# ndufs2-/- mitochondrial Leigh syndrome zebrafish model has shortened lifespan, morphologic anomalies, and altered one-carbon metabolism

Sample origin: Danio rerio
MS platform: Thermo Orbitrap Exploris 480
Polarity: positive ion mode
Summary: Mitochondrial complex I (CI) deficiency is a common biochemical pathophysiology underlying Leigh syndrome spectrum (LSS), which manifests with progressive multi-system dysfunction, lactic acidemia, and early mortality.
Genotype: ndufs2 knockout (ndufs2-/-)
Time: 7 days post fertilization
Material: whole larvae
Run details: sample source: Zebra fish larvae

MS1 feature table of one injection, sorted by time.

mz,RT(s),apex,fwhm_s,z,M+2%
313.144,785,9.0e4,113,-,-
1031.624,787,1.3e5,26,-,-
144.982,787,8.8e4,110,-,-
428.038,788,5.3e5,16,1,-
198.161,788,1.1e5,93,-,-
195.123,790,3.1e5,99,-,-
230.248,790,1.1e5,287,-,-
1049.176,793,8.3e4,10,-,-
1031.715,794,8.9e4,40,-,-
186.034,797,7.7e5,102,-,-
230.125,797,3.2e5,36,-,-
257.933,797,2.7e5,17,-,-
112.087,798,1.6e5,72,-,-
149.024,803,2.0e5,339,-,-
962.330,803,1.1e5,26,-,-
1031.532,804,1.0e5,9,-,-
130.098,805,1.2e6,34,-,-
1049.541,808,1.3e5,12,-,-
113.071,808,1.0e5,283,-,-
1032.080,810,8.4e4,17,-,-
130.098,811,1.1e6,26,1,-
1134.986,816,1.1e5,7,-,-
451.120,816,8.3e4,19,-,-
153.064,817,2.8e5,50,-,-
170.129,818,1.7e6,32,-,-
150.113,818,1.1e6,39,-,-
176.140,818,3.1e5,60,-,-
179.036,820,9.8e4,9,-,-
888.150,820,8.2e4,27,-,-
888.073,824,1.0e5,16,-,-
222.001,830,1.3e5,102,-,-
216.012,831,9.3e4,99,-,-
335.946,833,8.3e4,86,-,-
409.923,834,9.0e4,92,-,-
353.956,836,1.0e5,96,-,-
961.829,837,1.2e5,13,-,-
132.066,839,8.7e5,39,-,-
134.081,839,8.0e5,62,-,-
180.045,839,1.4e5,90,-,-
1031.898,839,9.1e4,17,-,-
